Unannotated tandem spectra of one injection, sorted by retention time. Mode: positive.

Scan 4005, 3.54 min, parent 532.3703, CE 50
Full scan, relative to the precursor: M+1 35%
[72.0807, 396]; [86.0966, 1000]; [104.1066, 516]; [130.8773, 289]; [143.1183, 634]

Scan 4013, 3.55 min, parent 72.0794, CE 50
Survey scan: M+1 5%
[55.0541, 1000]; [57.0572, 153]; [72.0807, 935]

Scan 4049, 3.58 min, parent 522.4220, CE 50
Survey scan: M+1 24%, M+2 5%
[60.0807, 49]; [104.1069, 1000]

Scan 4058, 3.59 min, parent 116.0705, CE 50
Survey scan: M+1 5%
[70.0650, 1000]; [116.0705, 221]

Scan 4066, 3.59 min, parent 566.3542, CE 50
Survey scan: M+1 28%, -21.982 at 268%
[70.0653, 357]; [72.0809, 640]; [86.0969, 304]; [104.1069, 530]; [120.0808, 1000]; [185.9173, 332]; [346.7350, 301]; [548.1221, 289]

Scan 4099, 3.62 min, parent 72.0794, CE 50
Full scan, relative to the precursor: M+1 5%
[55.0542, 1000]; [57.0572, 148]; [72.0807, 923]

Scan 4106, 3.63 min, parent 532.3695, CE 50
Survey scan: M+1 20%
[72.0807, 418]; [86.0965, 1000]; [112.1482, 182]; [143.1179, 281]

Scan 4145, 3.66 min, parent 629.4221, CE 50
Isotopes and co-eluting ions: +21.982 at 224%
[70.0650, 547]; [228.3703, 198]; [228.4169, 1000]; [228.4669, 247]; [511.8275, 111]

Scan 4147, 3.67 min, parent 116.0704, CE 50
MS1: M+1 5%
[70.0650, 1000]; [116.0705, 220]

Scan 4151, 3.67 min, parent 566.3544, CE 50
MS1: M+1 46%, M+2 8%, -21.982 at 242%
[72.0807, 81]; [115.6729, 67]; [120.0810, 244]; [121.8184, 68]; [133.6372, 73]; [155.6366, 74]; [210.4957, 82]; [228.4054, 1000]; [228.4376, 372]

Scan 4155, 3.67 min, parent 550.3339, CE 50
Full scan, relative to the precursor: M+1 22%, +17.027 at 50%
[76.4982, 115]; [77.3288, 146]; [228.4177, 1000]

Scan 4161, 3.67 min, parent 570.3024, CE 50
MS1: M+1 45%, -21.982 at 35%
[70.0652, 1000]; [83.8738, 467]; [86.0965, 527]; [110.0713, 845]; [371.3014, 429]; [384.3071, 449]

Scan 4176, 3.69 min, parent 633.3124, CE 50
[70.0649, 354]; [72.0808, 1000]; [210.0769, 309]; [235.1199, 488]

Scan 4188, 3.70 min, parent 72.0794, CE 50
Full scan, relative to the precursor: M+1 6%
[55.0542, 1000]; [57.0572, 147]; [72.0807, 911]

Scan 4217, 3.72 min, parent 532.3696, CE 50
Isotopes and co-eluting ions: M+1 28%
[72.0809, 437]; [86.0964, 1000]; [89.8728, 324]; [143.1178, 435]; [435.2588, 681]

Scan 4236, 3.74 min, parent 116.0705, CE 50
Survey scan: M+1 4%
[70.0650, 1000]; [116.0705, 221]

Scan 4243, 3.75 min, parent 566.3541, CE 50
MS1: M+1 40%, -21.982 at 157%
[70.0650, 980]; [72.0804, 1000]; [97.1261, 635]; [119.0064, 737]; [120.0804, 959]; [173.9526, 718]; [197.9001, 780]; [513.7369, 875]

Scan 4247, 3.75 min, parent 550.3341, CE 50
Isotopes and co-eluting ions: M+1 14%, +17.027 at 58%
[94.5928, 91]; [116.5465, 101]; [120.9995, 81]; [123.4785, 109]; [129.6910, 90]; [228.4179, 1000]; [411.2684, 102]

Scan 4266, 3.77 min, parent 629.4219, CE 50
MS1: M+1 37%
[70.0651, 1000]; [103.4878, 201]; [172.6068, 225]; [228.3999, 578]; [228.4323, 783]; [298.1596, 200]

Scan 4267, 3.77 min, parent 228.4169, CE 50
[70.0650, 1000]; [86.0963, 30]

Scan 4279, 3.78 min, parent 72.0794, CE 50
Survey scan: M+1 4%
[55.0542, 1000]; [57.0572, 147]; [72.0807, 892]

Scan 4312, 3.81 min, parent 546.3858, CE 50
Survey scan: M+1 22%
[61.1458, 144]; [70.0651, 459]; [72.0808, 201]; [125.7388, 129]; [147.3251, 148]; [228.4070, 1000]; [228.4385, 331]

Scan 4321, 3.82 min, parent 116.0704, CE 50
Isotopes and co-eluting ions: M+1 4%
[70.0650, 1000]; [116.0704, 233]

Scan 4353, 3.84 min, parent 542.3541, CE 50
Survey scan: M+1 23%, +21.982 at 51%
[70.0650, 1000]; [86.0961, 687]; [323.3634, 559]; [363.8169, 660]

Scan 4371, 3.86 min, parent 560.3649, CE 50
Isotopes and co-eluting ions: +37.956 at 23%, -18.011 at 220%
[70.0651, 1000]; [72.0805, 376]; [86.0964, 940]; [137.8601, 254]; [229.1558, 475]

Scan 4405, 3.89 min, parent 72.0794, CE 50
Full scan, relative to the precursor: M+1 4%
[55.0541, 1000]; [57.0572, 160]; [72.0807, 904]

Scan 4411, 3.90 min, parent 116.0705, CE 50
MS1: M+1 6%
[70.0650, 1000]; [116.0704, 196]

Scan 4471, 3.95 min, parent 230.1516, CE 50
[70.0650, 1000]; [71.0683, 547]

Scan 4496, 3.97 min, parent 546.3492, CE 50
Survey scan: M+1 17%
[64.2589, 144]; [66.8562, 132]; [70.0651, 747]; [191.9104, 143]; [228.3677, 176]; [228.4170, 1000]; [228.4610, 175]

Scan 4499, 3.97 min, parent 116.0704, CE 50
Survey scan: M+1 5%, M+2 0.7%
[70.0650, 1000]; [116.0705, 203]

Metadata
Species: Escherichia coli
Mass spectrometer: Thermo Orbitrap Exploris 240
Strain: clinical isolate
Time: 0 h
Material: culture supernatant
Treatment: untreated growth control
Project: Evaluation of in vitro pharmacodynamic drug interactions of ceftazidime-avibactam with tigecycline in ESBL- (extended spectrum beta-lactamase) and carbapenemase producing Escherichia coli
